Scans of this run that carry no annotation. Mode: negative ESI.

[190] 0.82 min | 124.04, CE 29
m/z 61.71 (100) 79.12 (22) 79.84 (61) 104.87 (6) 123.80 (10).

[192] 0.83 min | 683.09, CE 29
m/z 341.14 (100).

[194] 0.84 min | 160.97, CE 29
m/z 116.70 (100).

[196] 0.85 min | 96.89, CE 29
m/z 52.67 (3) 96.65 (100).

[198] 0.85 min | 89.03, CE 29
m/z 70.91 (1) 74.91 (1) 88.73 (100).

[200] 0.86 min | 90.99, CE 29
m/z 76.97 (1) 90.75 (100).

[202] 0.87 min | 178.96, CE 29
m/z 88.75 (11) 118.84 (10) 130.86 (4) 134.75 (100) 142.94 (21) 148.94 (4) 160.87 (31).

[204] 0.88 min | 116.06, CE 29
m/z 114.88 (24) 115.88 (100).

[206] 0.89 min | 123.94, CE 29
m/z 61.80 (100) 79.15 (20) 79.76 (58) 104.76 (4) 123.75 (11).

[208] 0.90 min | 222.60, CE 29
m/z 121.81 (9) 177.02 (5) 178.65 (100) 203.86 (4) 204.99 (6) 209.08 (5) 222.64 (18).

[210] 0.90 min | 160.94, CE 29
m/z 116.66 (100).

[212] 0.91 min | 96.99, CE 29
m/z 52.74 (3) 96.70 (100).

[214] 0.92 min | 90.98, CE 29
m/z 72.96 (1) 90.84 (100).

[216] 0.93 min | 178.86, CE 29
m/z 86.83 (4) 88.74 (6) 118.93 (11) 130.96 (4) 134.68 (100) 142.97 (15) 148.83 (3) 160.94 (17).

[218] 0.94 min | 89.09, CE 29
m/z 87.89 (20) 88.79 (100).

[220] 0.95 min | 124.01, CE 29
m/z 61.60 (100) 79.27 (36) 79.88 (43) 104.90 (9) 123.83 (16).

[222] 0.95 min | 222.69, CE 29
m/z 121.94 (3) 176.77 (3) 178.65 (100) 205.02 (12) 208.90 (6) 222.97 (17).

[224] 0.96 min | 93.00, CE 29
m/z 59.04 (1) 92.79 (100).

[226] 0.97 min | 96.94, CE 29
m/z 52.82 (4) 96.59 (100).

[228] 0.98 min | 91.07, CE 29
m/z 60.01 (1) 60.94 (1) 72.90 (1) 90.75 (100).

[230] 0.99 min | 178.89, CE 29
m/z 86.87 (5) 88.80 (14) 112.84 (4) 118.79 (14) 130.91 (5) 134.71 (100) 142.91 (26) 148.84 (5) 160.70 (34).

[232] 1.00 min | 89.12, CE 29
m/z 87.96 (21) 88.83 (100).

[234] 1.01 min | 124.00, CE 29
m/z 61.73 (100) 78.95 (13) 79.63 (61) 104.90 (5) 123.94 (17).

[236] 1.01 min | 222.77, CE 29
m/z 100.87 (8) 112.79 (5) 121.93 (3) 158.91 (3) 161.02 (68) 162.88 (46) 178.72 (100) 180.96 (81) 204.91 (11) 222.78 (14).

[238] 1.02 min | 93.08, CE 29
m/z 92.81 (100).

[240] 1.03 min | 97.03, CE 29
m/z 52.72 (3) 96.65 (100).

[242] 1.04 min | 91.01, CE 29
m/z 73.99 (1) 90.68 (100).

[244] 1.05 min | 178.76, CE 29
m/z 88.86 (5) 90.90 (3) 118.74 (5) 134.69 (100) 142.98 (10) 160.94 (18).

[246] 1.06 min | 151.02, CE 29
m/z 99.89 (4) 132.99 (1) 150.83 (100).

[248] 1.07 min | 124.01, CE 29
m/z 61.64 (100) 79.13 (18) 79.77 (68) 104.93 (7) 123.76 (24).

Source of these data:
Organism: Nicotiana tabacum
Preparation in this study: Lyophilized leaf (6 mg) extracted in methanol with recovery standards on a MicroLab STAR system; split for LC and GC. LC-MS on Thermo LTQ in positive and negative ion modes.
Material: leaf
Strain: White Burley
Method: LC-MS negative ion mode, Thermo LTQ
Dataset: M-CMV infected Nicotiana tabacum
